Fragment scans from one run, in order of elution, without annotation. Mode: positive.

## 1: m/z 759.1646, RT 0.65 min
m/z 127.0572 intensiteit 541
m/z 261.0242 intensiteit 2541
m/z 279.0389 intensiteit 3086
m/z 279.9983 intensiteit 541
m/z 295.0167 intensiteit 531
m/z 303.0447 intensiteit 505
m/z 321.0489 intensiteit 4799
m/z 362.0981 intensiteit 510
m/z 365.1044 intensiteit 520
m/z 393.0789 intensiteit 699
m/z 394.0786 intensiteit 688
m/z 396.9908 intensiteit 658
m/z 417.0462 intensiteit 2352
m/z 418.0480 intensiteit 724
m/z 419.0422 intensiteit 684
m/z 433.0145 intensiteit 525
m/z 434.9986 intensiteit 791
m/z 435.0577 intensiteit 3735
m/z 436.0643 intensiteit 622
m/z 441.0851 intensiteit 740
m/z 483.1009 intensiteit 9999
m/z 483.2963 intensiteit 648
m/z 484.0998 intensiteit 2275
m/z 523.1324 intensiteit 602
m/z 543.1217 intensiteit 643
m/z 603.1455 intensiteit 3999
m/z 604.1500 intensiteit 1688
m/z 723.1870 intensiteit 934

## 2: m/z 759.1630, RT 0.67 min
m/z 261.0248 intensiteit 2096
m/z 279.0409 intensiteit 4570
m/z 280.0377 intensiteit 1148
m/z 312.0038 intensiteit 926
m/z 321.0457 intensiteit 7538
m/z 322.0508 intensiteit 768
m/z 362.0986 intensiteit 851
m/z 365.1001 intensiteit 1777
m/z 392.0436 intensiteit 712
m/z 393.0674 intensiteit 1203
m/z 394.0723 intensiteit 733
m/z 399.0869 intensiteit 1183
m/z 417.0476 intensiteit 5361
m/z 418.0456 intensiteit 1334
m/z 419.0442 intensiteit 1466
m/z 435.0619 intensiteit 5253
m/z 436.0615 intensiteit 1334
m/z 437.0576 intensiteit 1743
m/z 441.0878 intensiteit 781
m/z 479.0531 intensiteit 989
m/z 483.1060 intensiteit 9999
m/z 484.1088 intensiteit 1376
m/z 504.9814 intensiteit 975
m/z 527.5527 intensiteit 989
m/z 543.1417 intensiteit 1092
m/z 603.1494 intensiteit 5668
m/z 604.1392 intensiteit 2171
m/z 759.1533 intensiteit 899

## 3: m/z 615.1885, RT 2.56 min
m/z 279.0897 intensiteit 338
m/z 301.0735 intensiteit 1836
m/z 303.0721 intensiteit 235
m/z 337.1048 intensiteit 9999
m/z 338.1078 intensiteit 2142
m/z 339.2430 intensiteit 233
m/z 347.9066 intensiteit 226
m/z 540.0444 intensiteit 226

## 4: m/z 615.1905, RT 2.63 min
m/z 129.0446 intensiteit 525
m/z 301.0721 intensiteit 1490
m/z 303.0818 intensiteit 489
m/z 337.1084 intensiteit 9999
m/z 337.3865 intensiteit 513
m/z 338.1046 intensiteit 3112
m/z 352.4077 intensiteit 704
m/z 357.2242 intensiteit 489
m/z 364.9498 intensiteit 811
m/z 369.8890 intensiteit 572
m/z 381.9545 intensiteit 686
m/z 423.5078 intensiteit 495
m/z 425.9895 intensiteit 590
m/z 436.0968 intensiteit 471
m/z 450.0026 intensiteit 495
m/z 456.8958 intensiteit 465
m/z 478.8158 intensiteit 489
m/z 482.1964 intensiteit 650
m/z 483.9561 intensiteit 626
m/z 484.8992 intensiteit 769
m/z 505.8536 intensiteit 698
m/z 535.9747 intensiteit 578
m/z 562.1311 intensiteit 614

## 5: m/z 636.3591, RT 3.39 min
m/z 110.0713 intensiteit 3906
m/z 181.0959 intensiteit 3535
m/z 183.1473 intensiteit 5073
m/z 205.1177 intensiteit 2280
m/z 208.1088 intensiteit 4614
m/z 209.0882 intensiteit 5048
m/z 211.1456 intensiteit 3186
m/z 252.1112 intensiteit 4606
m/z 294.1803 intensiteit 6454
m/z 322.1747 intensiteit 3401
m/z 334.1859 intensiteit 2676
m/z 363.2065 intensiteit 3086
m/z 363.7119 intensiteit 2571
m/z 365.2154 intensiteit 2397
m/z 379.1738 intensiteit 2959
m/z 392.2306 intensiteit 2507
m/z 393.2126 intensiteit 4079
m/z 420.2300 intensiteit 9999
m/z 420.7280 intensiteit 3264
m/z 448.2295 intensiteit 5400
m/z 449.2279 intensiteit 2571
m/z 468.7586 intensiteit 3864
m/z 525.3129 intensiteit 2164
m/z 525.7969 intensiteit 2065
m/z 560.3531 intensiteit 2136
m/z 588.3491 intensiteit 6303
m/z 627.3514 intensiteit 4296
m/z 630.3683 intensiteit 2405

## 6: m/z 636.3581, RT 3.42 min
m/z 110.0712 intensiteit 6835
m/z 169.1332 intensiteit 2883
m/z 180.1153 intensiteit 2529
m/z 181.0970 intensiteit 4440
m/z 183.1495 intensiteit 8344
m/z 205.1180 intensiteit 4121
m/z 208.1084 intensiteit 3520
m/z 209.0922 intensiteit 3886
m/z 211.1427 intensiteit 3408
m/z 252.1081 intensiteit 3750
m/z 294.1800 intensiteit 3215
m/z 308.1616 intensiteit 1820
m/z 322.1805 intensiteit 1870
m/z 334.1853 intensiteit 3327
m/z 363.2081 intensiteit 4209
m/z 363.7110 intensiteit 2463
m/z 379.1715 intensiteit 2436
m/z 392.2332 intensiteit 1997
m/z 393.2109 intensiteit 3501
m/z 420.2309 intensiteit 9999
m/z 420.7281 intensiteit 5327
m/z 421.2317 intensiteit 1734
m/z 448.2287 intensiteit 6484
m/z 468.7541 intensiteit 2597
m/z 560.3533 intensiteit 3029
m/z 588.3511 intensiteit 3462
m/z 589.3510 intensiteit 1997
m/z 627.8530 intensiteit 2447

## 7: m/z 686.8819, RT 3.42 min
m/z 119.0813 intensiteit 5981
m/z 183.1482 intensiteit 6196
m/z 195.0809 intensiteit 3281
m/z 202.1220 intensiteit 1927
m/z 205.1161 intensiteit 1628
m/z 211.1438 intensiteit 4221
m/z 230.1133 intensiteit 9999
m/z 231.1105 intensiteit 1180
m/z 252.1106 intensiteit 3069
m/z 282.1802 intensiteit 6308
m/z 334.1835 intensiteit 1826
m/z 365.2054 intensiteit 5595
m/z 365.7082 intensiteit 1581
m/z 405.2440 intensiteit 1291
m/z 413.7269 intensiteit 3147
m/z 414.2321 intensiteit 1643
m/z 448.2327 intensiteit 4101
m/z 449.2322 intensiteit 1219
m/z 456.2754 intensiteit 1806
m/z 456.7750 intensiteit 1205
m/z 470.2708 intensiteit 1094
m/z 478.2995 intensiteit 2419
m/z 513.7899 intensiteit 1561
m/z 519.2597 intensiteit 1546
m/z 572.3315 intensiteit 1687
m/z 572.8227 intensiteit 2053
m/z 587.3618 intensiteit 1407
m/z 615.3629 intensiteit 1672

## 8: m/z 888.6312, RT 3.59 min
m/z 120.0796 intensiteit 703
m/z 129.1023 intensiteit 340
m/z 161.0943 intensiteit 334
m/z 171.0775 intensiteit 281
m/z 183.1503 intensiteit 2998
m/z 189.1227 intensiteit 942
m/z 191.1175 intensiteit 936
m/z 197.1306 intensiteit 393
m/z 211.1444 intensiteit 1782
m/z 212.1559 intensiteit 348
m/z 219.1116 intensiteit 1111
m/z 222.1251 intensiteit 456
m/z 258.1502 intensiteit 418
m/z 284.1631 intensiteit 352
m/z 286.1765 intensiteit 9999
m/z 287.1779 intensiteit 1793
m/z 288.1825 intensiteit 319
m/z 348.1483 intensiteit 315
m/z 374.7252 intensiteit 283
m/z 504.7632 intensiteit 329
m/z 704.3539 intensiteit 293
m/z 708.9146 intensiteit 327
m/z 751.7693 intensiteit 287
m/z 774.0167 intensiteit 277
m/z 774.7068 intensiteit 283
m/z 775.3984 intensiteit 515
m/z 808.3929 intensiteit 291
m/z 851.4013 intensiteit 561

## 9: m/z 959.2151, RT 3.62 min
m/z 143.1177 intensiteit 331
m/z 183.1487 intensiteit 2195
m/z 184.1556 intensiteit 562
m/z 189.1223 intensiteit 1128
m/z 211.1437 intensiteit 2461
m/z 286.1760 intensiteit 9999
m/z 287.1786 intensiteit 1681
m/z 288.1827 intensiteit 201
m/z 385.2438 intensiteit 349
m/z 787.6035 intensiteit 247
m/z 826.1331 intensiteit 212
m/z 826.6396 intensiteit 250
m/z 858.3996 intensiteit 615
m/z 858.6476 intensiteit 316
m/z 858.9026 intensiteit 746
m/z 859.1415 intensiteit 258
m/z 859.3998 intensiteit 217
m/z 888.1852 intensiteit 289
m/z 888.4290 intensiteit 342

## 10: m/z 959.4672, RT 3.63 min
m/z 183.1481 intensiteit 1697
m/z 184.1539 intensiteit 211
m/z 189.1207 intensiteit 449
m/z 197.1301 intensiteit 212
m/z 211.1439 intensiteit 2568
m/z 212.1465 intensiteit 227
m/z 240.0981 intensiteit 218
m/z 286.1764 intensiteit 9999
m/z 287.1797 intensiteit 1470
m/z 288.1757 intensiteit 219
m/z 385.2454 intensiteit 630
m/z 788.1141 intensiteit 209
m/z 808.0202 intensiteit 228
m/z 858.4026 intensiteit 646
m/z 858.6567 intensiteit 232
m/z 858.8942 intensiteit 400
m/z 859.1548 intensiteit 278

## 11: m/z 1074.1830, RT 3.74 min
m/z 86.1066 intensiteit 477
m/z 183.1493 intensiteit 1857
m/z 189.1249 intensiteit 409
m/z 211.1437 intensiteit 1706
m/z 271.1411 intensiteit 293
m/z 286.1759 intensiteit 9999
m/z 287.1782 intensiteit 2927
m/z 385.2403 intensiteit 704
m/z 401.2355 intensiteit 287
m/z 402.2452 intensiteit 273
m/z 551.7409 intensiteit 317
m/z 606.2713 intensiteit 271
m/z 812.7222 intensiteit 273
m/z 845.3899 intensiteit 376
m/z 846.0449 intensiteit 293
m/z 868.3857 intensiteit 427
m/z 895.8331 intensiteit 362
m/z 896.0757 intensiteit 459
m/z 896.3898 intensiteit 374
m/z 896.7148 intensiteit 255
m/z 902.0823 intensiteit 641
m/z 908.0521 intensiteit 316
m/z 940.4229 intensiteit 330
m/z 978.7842 intensiteit 291
m/z 979.1400 intensiteit 404
m/z 979.4534 intensiteit 613
m/z 979.8223 intensiteit 279
m/z 1011.8080 intensiteit 277

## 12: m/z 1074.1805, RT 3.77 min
m/z 183.1472 intensiteit 1081
m/z 189.1328 intensiteit 769
m/z 204.0828 intensiteit 1107
m/z 211.1433 intensiteit 2937
m/z 215.0899 intensiteit 676
m/z 286.1736 intensiteit 9999
m/z 310.2190 intensiteit 703
m/z 314.1933 intensiteit 729
m/z 337.1008 intensiteit 902
m/z 379.2139 intensiteit 1081
m/z 433.1929 intensiteit 610
m/z 500.3190 intensiteit 829
m/z 577.2194 intensiteit 716
m/z 707.8420 intensiteit 663
m/z 782.1814 intensiteit 849
m/z 845.7355 intensiteit 935
m/z 853.3087 intensiteit 590
m/z 866.2353 intensiteit 663
m/z 898.0786 intensiteit 696
m/z 927.8212 intensiteit 650
m/z 940.1358 intensiteit 1254
m/z 940.4492 intensiteit 729
m/z 946.6533 intensiteit 743
m/z 973.1207 intensiteit 603
m/z 979.1218 intensiteit 1360
m/z 979.4523 intensiteit 696
m/z 1030.6790 intensiteit 789
m/z 1049.4807 intensiteit 835

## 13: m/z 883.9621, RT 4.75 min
m/z 101.0721 intensiteit 1761
m/z 129.1009 intensiteit 2311
m/z 136.0736 intensiteit 2619
m/z 169.0943 intensiteit 2448
m/z 183.1511 intensiteit 3752
m/z 198.1228 intensiteit 1659
m/z 211.1426 intensiteit 3322
m/z 217.1338 intensiteit 2436
m/z 226.1174 intensiteit 9999
m/z 227.1043 intensiteit 2505
m/z 233.1237 intensiteit 1848
m/z 240.1324 intensiteit 1413
m/z 245.1238 intensiteit 2345
m/z 261.1251 intensiteit 1940
m/z 268.1805 intensiteit 1476
m/z 282.1801 intensiteit 1505
m/z 299.2092 intensiteit 2140
m/z 318.1463 intensiteit 2002
m/z 339.1962 intensiteit 1367
m/z 340.1847 intensiteit 2849
m/z 437.2164 intensiteit 2014
m/z 473.2402 intensiteit 2157
m/z 474.2414 intensiteit 1361
m/z 566.3303 intensiteit 2922
m/z 578.2932 intensiteit 1997
m/z 776.4644 intensiteit 1927
m/z 860.9499 intensiteit 2317
m/z 873.1535 intensiteit 1631

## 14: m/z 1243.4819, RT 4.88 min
m/z 183.1467 intensiteit 5161
m/z 197.1266 intensiteit 4011
m/z 211.1450 intensiteit 5151
m/z 226.1169 intensiteit 7651
m/z 244.1670 intensiteit 3139
m/z 261.1256 intensiteit 3840
m/z 268.1670 intensiteit 4733
m/z 318.1454 intensiteit 6035
m/z 340.1614 intensiteit 4895
m/z 344.1905 intensiteit 3139
m/z 367.2330 intensiteit 6240
m/z 410.2354 intensiteit 9999
m/z 437.2204 intensiteit 4733
m/z 453.2441 intensiteit 6376
m/z 465.2129 intensiteit 4040
m/z 473.2412 intensiteit 4875
m/z 566.3280 intensiteit 5532
m/z 578.2963 intensiteit 4379
m/z 584.3119 intensiteit 4021
m/z 584.8052 intensiteit 4419
m/z 585.3037 intensiteit 2922
m/z 671.3927 intensiteit 3584
m/z 682.3658 intensiteit 4492
m/z 683.3718 intensiteit 5649
m/z 776.4599 intensiteit 4619
m/z 777.4666 intensiteit 3471
m/z 1127.1586 intensiteit 2981
m/z 1167.6099 intensiteit 4560

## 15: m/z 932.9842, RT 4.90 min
m/z 110.0739 intensiteit 2163
m/z 169.0964 intensiteit 2163
m/z 183.1466 intensiteit 2303
m/z 197.1315 intensiteit 1495
m/z 198.1225 intensiteit 3244
m/z 211.1404 intensiteit 2226
m/z 217.1340 intensiteit 2079
m/z 226.1180 intensiteit 9999
m/z 227.0993 intensiteit 1405
m/z 244.1695 intensiteit 1495
m/z 245.1285 intensiteit 2822
m/z 246.1281 intensiteit 1418
m/z 261.1303 intensiteit 1742
m/z 268.1721 intensiteit 1776
m/z 269.1585 intensiteit 1748
m/z 318.1462 intensiteit 2646
m/z 340.1666 intensiteit 1257
m/z 344.1976 intensiteit 2464
m/z 354.1756 intensiteit 1398
m/z 377.2248 intensiteit 1327
m/z 425.2537 intensiteit 1341
m/z 473.2488 intensiteit 1854
m/z 480.3195 intensiteit 2590
m/z 566.3270 intensiteit 1658
m/z 578.2903 intensiteit 1439
m/z 600.2687 intensiteit 2339
m/z 677.4036 intensiteit 1265
m/z 776.4698 intensiteit 1313

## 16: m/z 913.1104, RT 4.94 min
m/z 110.0727 intensiteit 1719
m/z 115.0878 intensiteit 1629
m/z 168.0642 intensiteit 1666
m/z 169.1343 intensiteit 2004
m/z 183.1503 intensiteit 3689
m/z 197.1312 intensiteit 1921
m/z 198.1245 intensiteit 3383
m/z 199.1439 intensiteit 1898
m/z 211.1428 intensiteit 3396
m/z 217.1344 intensiteit 1826
m/z 226.1187 intensiteit 9999
m/z 227.1129 intensiteit 2961
m/z 243.1412 intensiteit 2023
m/z 244.1275 intensiteit 1546
m/z 245.1272 intensiteit 1476
m/z 323.1715 intensiteit 3659
m/z 327.1649 intensiteit 1909
m/z 339.2019 intensiteit 1582
m/z 354.1780 intensiteit 2182
m/z 355.1790 intensiteit 1600
m/z 436.2530 intensiteit 3130
m/z 507.2257 intensiteit 3349
m/z 511.2823 intensiteit 1528
m/z 624.3671 intensiteit 2141
m/z 687.3798 intensiteit 1606
m/z 697.3718 intensiteit 1803
m/z 729.4020 intensiteit 2385
m/z 762.4170 intensiteit 1654

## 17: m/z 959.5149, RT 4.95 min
m/z 115.0844 intensiteit 1638
m/z 136.0753 intensiteit 1539
m/z 169.1336 intensiteit 2263
m/z 171.1474 intensiteit 2335
m/z 183.1493 intensiteit 3757
m/z 197.1268 intensiteit 1791
m/z 198.1216 intensiteit 1692
m/z 199.1431 intensiteit 3056
m/z 204.0848 intensiteit 1355
m/z 211.1436 intensiteit 3186
m/z 217.1344 intensiteit 2363
m/z 226.1167 intensiteit 9999
m/z 227.1191 intensiteit 1948
m/z 245.1272 intensiteit 2715
m/z 309.1538 intensiteit 1503
m/z 310.2039 intensiteit 1417
m/z 323.1699 intensiteit 4775
m/z 327.1647 intensiteit 2088
m/z 339.2039 intensiteit 2079
m/z 340.1874 intensiteit 1328
m/z 354.1747 intensiteit 2944
m/z 436.2580 intensiteit 2529
m/z 437.2587 intensiteit 1291
m/z 507.2237 intensiteit 2124
m/z 511.2865 intensiteit 1822
m/z 598.2990 intensiteit 2785
m/z 624.3635 intensiteit 2534
m/z 862.4731 intensiteit 1291

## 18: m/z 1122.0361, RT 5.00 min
m/z 110.0717 intensiteit 2815
m/z 115.0851 intensiteit 3108
m/z 129.1014 intensiteit 2566
m/z 183.1492 intensiteit 5995
m/z 198.1234 intensiteit 3693
m/z 199.1458 intensiteit 2095
m/z 211.1463 intensiteit 5283
m/z 226.1180 intensiteit 9999
m/z 226.1550 intensiteit 2040
m/z 245.1273 intensiteit 3923
m/z 257.1278 intensiteit 2614
m/z 268.1656 intensiteit 2186
m/z 323.1758 intensiteit 3857
m/z 324.2247 intensiteit 2084
m/z 339.2019 intensiteit 2619
m/z 340.1597 intensiteit 2566
m/z 354.1741 intensiteit 2978
m/z 415.2608 intensiteit 2024
m/z 436.2574 intensiteit 5253
m/z 453.2480 intensiteit 2627
m/z 470.2437 intensiteit 2170
m/z 511.2841 intensiteit 3645
m/z 549.3315 intensiteit 2121
m/z 572.3268 intensiteit 2290
m/z 598.3030 intensiteit 2230
m/z 624.3657 intensiteit 3266
m/z 946.5522 intensiteit 2084
m/z 1059.6112 intensiteit 3396

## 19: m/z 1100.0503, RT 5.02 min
m/z 169.1312 intensiteit 1055
m/z 183.1486 intensiteit 5112
m/z 197.1279 intensiteit 1153
m/z 198.1223 intensiteit 1509
m/z 205.1195 intensiteit 1058
m/z 211.1440 intensiteit 3772
m/z 212.1431 intensiteit 1455
m/z 217.1294 intensiteit 989
m/z 226.1190 intensiteit 9999
m/z 227.1200 intensiteit 1046
m/z 261.1192 intensiteit 1254
m/z 323.1707 intensiteit 3366
m/z 327.1664 intensiteit 1302
m/z 354.1772 intensiteit 1360
m/z 408.2637 intensiteit 1197
m/z 436.2542 intensiteit 4084
m/z 453.2470 intensiteit 1296
m/z 507.2226 intensiteit 1360
m/z 511.2881 intensiteit 1655
m/z 552.3091 intensiteit 1097
m/z 598.3060 intensiteit 1583
m/z 624.3675 intensiteit 1944
m/z 640.3663 intensiteit 1603
m/z 697.3731 intensiteit 1590
m/z 753.4373 intensiteit 1172
m/z 862.4683 intensiteit 1695
m/z 946.5287 intensiteit 1086
m/z 1059.6122 intensiteit 1636

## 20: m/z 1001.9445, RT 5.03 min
m/z 110.0719 intensiteit 1191
m/z 183.1483 intensiteit 4619
m/z 197.1290 intensiteit 1277
m/z 198.1227 intensiteit 1548
m/z 211.1428 intensiteit 3896
m/z 217.1353 intensiteit 1605
m/z 226.1191 intensiteit 9999
m/z 227.1204 intensiteit 1271
m/z 243.1110 intensiteit 1113
m/z 245.1272 intensiteit 1539
m/z 309.1577 intensiteit 1177
m/z 323.1693 intensiteit 2162
m/z 324.2249 intensiteit 1429
m/z 327.1648 intensiteit 1705
m/z 354.1778 intensiteit 1822
m/z 408.2532 intensiteit 951
m/z 422.2390 intensiteit 982
m/z 436.2592 intensiteit 1952
m/z 453.2460 intensiteit 1285
m/z 470.2427 intensiteit 1282
m/z 473.2321 intensiteit 932
m/z 507.2224 intensiteit 1559
m/z 511.2900 intensiteit 1437
m/z 598.2988 intensiteit 2329
m/z 624.3655 intensiteit 1772
m/z 640.3842 intensiteit 1254
m/z 640.8798 intensiteit 1511
m/z 721.4167 intensiteit 1066

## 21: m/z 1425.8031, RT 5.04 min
m/z 183.1488 intensiteit 2263
m/z 198.1239 intensiteit 1193
m/z 211.1433 intensiteit 3361
m/z 226.1185 intensiteit 9999
m/z 226.1571 intensiteit 1328
m/z 227.1219 intensiteit 1482
m/z 323.1705 intensiteit 2795
m/z 327.1658 intensiteit 2729
m/z 339.2016 intensiteit 1791
m/z 408.2583 intensiteit 1736
m/z 436.2562 intensiteit 7040
m/z 437.2561 intensiteit 2467
m/z 470.2440 intensiteit 1960
m/z 511.2860 intensiteit 2937
m/z 598.2995 intensiteit 2968
m/z 624.3694 intensiteit 2944
m/z 625.3752 intensiteit 1362
m/z 640.3840 intensiteit 1941
m/z 640.8809 intensiteit 1240
m/z 697.3716 intensiteit 1670
m/z 862.4692 intensiteit 1272
m/z 893.9831 intensiteit 1293
m/z 946.5284 intensiteit 1322
m/z 1059.6227 intensiteit 1647
m/z 1060.6243 intensiteit 1452
m/z 1190.4170 intensiteit 1620
m/z 1354.0831 intensiteit 1324
m/z 1354.4329 intensiteit 1473

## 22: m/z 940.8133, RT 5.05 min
m/z 101.0688 intensiteit 974
m/z 110.0721 intensiteit 1377
m/z 115.0855 intensiteit 1083
m/z 169.1342 intensiteit 1326
m/z 183.1498 intensiteit 5292
m/z 198.1248 intensiteit 2881
m/z 211.1437 intensiteit 3877
m/z 212.1436 intensiteit 988
m/z 226.1183 intensiteit 9999
m/z 227.1202 intensiteit 1538
m/z 230.1128 intensiteit 971
m/z 245.1300 intensiteit 968
m/z 280.1671 intensiteit 1339
m/z 323.1734 intensiteit 1784
m/z 325.1823 intensiteit 1000
m/z 327.1645 intensiteit 1907
m/z 339.2013 intensiteit 1034
m/z 354.1745 intensiteit 1566
m/z 426.2349 intensiteit 1245
m/z 436.2556 intensiteit 2317
m/z 448.2294 intensiteit 1101
m/z 453.2464 intensiteit 1506
m/z 470.2404 intensiteit 1411
m/z 507.2169 intensiteit 982
m/z 511.2896 intensiteit 1390
m/z 598.3030 intensiteit 1006
m/z 624.3711 intensiteit 1665
m/z 625.3801 intensiteit 920

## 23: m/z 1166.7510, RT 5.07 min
m/z 183.1467 intensiteit 4614
m/z 198.1234 intensiteit 1860
m/z 211.1431 intensiteit 7314
m/z 226.1181 intensiteit 9999
m/z 226.1569 intensiteit 2956
m/z 309.1561 intensiteit 1965
m/z 323.1694 intensiteit 3808
m/z 327.1666 intensiteit 2325
m/z 354.1745 intensiteit 2276
m/z 408.2589 intensiteit 1914
m/z 436.2553 intensiteit 6288
m/z 437.2588 intensiteit 1991
m/z 453.2389 intensiteit 2246
m/z 470.2426 intensiteit 2639
m/z 484.7823 intensiteit 2027
m/z 507.2223 intensiteit 2109
m/z 511.2886 intensiteit 3176
m/z 598.3015 intensiteit 2900
m/z 624.3716 intensiteit 2861
m/z 640.3758 intensiteit 2780
m/z 640.8815 intensiteit 2004
m/z 697.3728 intensiteit 2253
m/z 753.4425 intensiteit 1819
m/z 862.4659 intensiteit 1737
m/z 1016.3234 intensiteit 1675
m/z 1059.6228 intensiteit 2336
m/z 1143.6482 intensiteit 2856
m/z 1144.6617 intensiteit 1728

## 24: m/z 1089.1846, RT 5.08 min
m/z 129.1024 intensiteit 995
m/z 169.1316 intensiteit 1277
m/z 183.1471 intensiteit 4160
m/z 198.1223 intensiteit 1587
m/z 211.1435 intensiteit 5273
m/z 226.1181 intensiteit 9999
m/z 227.1245 intensiteit 1692
m/z 245.1290 intensiteit 1020
m/z 268.1645 intensiteit 1521
m/z 309.1562 intensiteit 1117
m/z 323.1711 intensiteit 1316
m/z 324.2287 intensiteit 1344
m/z 327.1693 intensiteit 2412
m/z 340.1599 intensiteit 1385
m/z 354.1771 intensiteit 1553
m/z 410.2404 intensiteit 1256
m/z 422.2402 intensiteit 1075
m/z 436.2566 intensiteit 2705
m/z 437.2575 intensiteit 1079
m/z 453.2435 intensiteit 1758
m/z 511.2906 intensiteit 1824
m/z 572.8330 intensiteit 1152
m/z 578.3161 intensiteit 1048
m/z 598.3018 intensiteit 1538
m/z 624.3718 intensiteit 1110
m/z 683.3713 intensiteit 1263
m/z 697.3674 intensiteit 1173
m/z 1059.6106 intensiteit 1883

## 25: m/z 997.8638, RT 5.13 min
m/z 120.0827 intensiteit 1258
m/z 155.1171 intensiteit 1210
m/z 169.1351 intensiteit 1183
m/z 183.1486 intensiteit 4384
m/z 197.1248 intensiteit 1147
m/z 198.1277 intensiteit 1604
m/z 203.1197 intensiteit 1604
m/z 211.1452 intensiteit 2583
m/z 226.1187 intensiteit 9999
m/z 227.1230 intensiteit 1583
m/z 239.1143 intensiteit 1237
m/z 245.1333 intensiteit 1171
m/z 323.1731 intensiteit 3464
m/z 327.1639 intensiteit 1559
m/z 339.1996 intensiteit 1439
m/z 342.1823 intensiteit 1192
m/z 354.1795 intensiteit 1277
m/z 388.1615 intensiteit 1345
m/z 436.2526 intensiteit 3589
m/z 453.2411 intensiteit 2137
m/z 507.2219 intensiteit 1839
m/z 511.2915 intensiteit 1388
m/z 533.3051 intensiteit 1330
m/z 598.3003 intensiteit 1852
m/z 599.3030 intensiteit 1219
m/z 624.3707 intensiteit 2815
m/z 697.3718 intensiteit 2556
m/z 698.3683 intensiteit 1462

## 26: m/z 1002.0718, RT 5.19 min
m/z 101.0696 intensiteit 1577
m/z 110.0721 intensiteit 1878
m/z 183.1476 intensiteit 3051
m/z 198.1232 intensiteit 3225
m/z 211.1435 intensiteit 6503
m/z 217.1318 intensiteit 1664
m/z 226.1184 intensiteit 9999
m/z 242.1481 intensiteit 1992
m/z 257.1254 intensiteit 1731
m/z 260.1099 intensiteit 1920
m/z 268.1286 intensiteit 2990
m/z 286.1370 intensiteit 2580
m/z 309.1544 intensiteit 1813
m/z 322.1790 intensiteit 1623
m/z 323.1750 intensiteit 2734
m/z 325.1958 intensiteit 2053
m/z 327.1638 intensiteit 2284
m/z 354.1762 intensiteit 4768
m/z 379.2360 intensiteit 1542
m/z 381.2160 intensiteit 2632
m/z 436.2556 intensiteit 2263
m/z 453.2410 intensiteit 2007
m/z 470.2428 intensiteit 1986
m/z 507.2212 intensiteit 2707
m/z 511.2838 intensiteit 2228
m/z 572.3271 intensiteit 1561
m/z 598.3004 intensiteit 1838
m/z 624.3694 intensiteit 3813

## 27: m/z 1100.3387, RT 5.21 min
m/z 101.0717 intensiteit 2141
m/z 104.0530 intensiteit 1424
m/z 183.1487 intensiteit 4751
m/z 197.1221 intensiteit 1586
m/z 198.1236 intensiteit 1727
m/z 211.1431 intensiteit 2654
m/z 217.1337 intensiteit 1789
m/z 226.1174 intensiteit 9999
m/z 226.1567 intensiteit 2344
m/z 227.1255 intensiteit 1770
m/z 257.1191 intensiteit 1887
m/z 261.1239 intensiteit 1857
m/z 268.1271 intensiteit 2529
m/z 286.1388 intensiteit 2350
m/z 323.1720 intensiteit 1776
m/z 327.1639 intensiteit 1745
m/z 339.2073 intensiteit 1770
m/z 354.1687 intensiteit 2079
m/z 436.2517 intensiteit 3152
m/z 438.2621 intensiteit 1394
m/z 440.2464 intensiteit 1555
m/z 453.2441 intensiteit 1382
m/z 470.2421 intensiteit 1444
m/z 511.2782 intensiteit 2121
m/z 606.3617 intensiteit 1820
m/z 697.3721 intensiteit 1659
m/z 935.5256 intensiteit 1394
m/z 1059.6210 intensiteit 1555

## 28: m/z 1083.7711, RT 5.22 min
m/z 110.0703 intensiteit 1739
m/z 157.0966 intensiteit 1359
m/z 183.1495 intensiteit 4990
m/z 197.1285 intensiteit 2256
m/z 211.1414 intensiteit 5395
m/z 226.1179 intensiteit 9999
m/z 226.1541 intensiteit 1446
m/z 245.1272 intensiteit 1323
m/z 268.1288 intensiteit 2134
m/z 286.1398 intensiteit 1329
m/z 323.1739 intensiteit 2717
m/z 327.1635 intensiteit 2228
m/z 339.2019 intensiteit 1900
m/z 354.1786 intensiteit 2401
m/z 363.2057 intensiteit 1802
m/z 381.2133 intensiteit 2636
m/z 399.2230 intensiteit 1339
m/z 436.2520 intensiteit 3596
m/z 437.2643 intensiteit 1382
m/z 470.2444 intensiteit 1798
m/z 493.2803 intensiteit 1684
m/z 507.2231 intensiteit 1892
m/z 511.2902 intensiteit 1965
m/z 598.2966 intensiteit 1575
m/z 624.3814 intensiteit 2179
m/z 862.4802 intensiteit 1582
m/z 946.5312 intensiteit 2101
m/z 1059.6145 intensiteit 1820

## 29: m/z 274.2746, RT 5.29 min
m/z 96.0822 intensiteit 383
m/z 106.0848 intensiteit 706
m/z 134.0519 intensiteit 256
m/z 135.9566 intensiteit 271
m/z 152.9948 intensiteit 377
m/z 155.0177 intensiteit 222
m/z 171.9592 intensiteit 259
m/z 175.0356 intensiteit 239
m/z 182.0383 intensiteit 317
m/z 194.0291 intensiteit 282
m/z 197.0065 intensiteit 274
m/z 215.0167 intensiteit 331
m/z 229.8941 intensiteit 233
m/z 230.2567 intensiteit 453
m/z 231.2522 intensiteit 239
m/z 231.9635 intensiteit 228
m/z 237.0993 intensiteit 357
m/z 256.2630 intensiteit 2207
m/z 257.2678 intensiteit 539
m/z 258.2786 intensiteit 262
m/z 260.9591 intensiteit 231
m/z 274.2720 intensiteit 9999

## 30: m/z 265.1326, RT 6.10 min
m/z 102.9700 intensiteit 192
m/z 123.1156 intensiteit 195
m/z 128.9833 intensiteit 154
m/z 135.0005 intensiteit 158
m/z 181.0501 intensiteit 161
m/z 199.0588 intensiteit 146
m/z 211.0999 intensiteit 1092
m/z 212.1060 intensiteit 314
m/z 221.0681 intensiteit 180
m/z 223.0461 intensiteit 134
m/z 224.1072 intensiteit 160
m/z 229.0679 intensiteit 149
m/z 229.1102 intensiteit 2287
m/z 229.1629 intensiteit 152
m/z 230.0609 intensiteit 119
m/z 230.1157 intensiteit 522
m/z 231.1166 intensiteit 171
m/z 233.1091 intensiteit 136
m/z 234.9104 intensiteit 146
m/z 236.9702 intensiteit 151
m/z 246.8428 intensiteit 139
m/z 247.1197 intensiteit 5712
m/z 247.2319 intensiteit 133
m/z 248.1250 intensiteit 895
m/z 248.8911 intensiteit 148
m/z 261.0498 intensiteit 137
m/z 263.2536 intensiteit 149
m/z 265.1312 intensiteit 9999

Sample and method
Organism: Homo sapiens
MS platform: maXis
Material: breast milk
Extract: methanol-water (4:1)
Method: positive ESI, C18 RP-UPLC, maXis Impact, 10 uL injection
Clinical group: healthy
Repository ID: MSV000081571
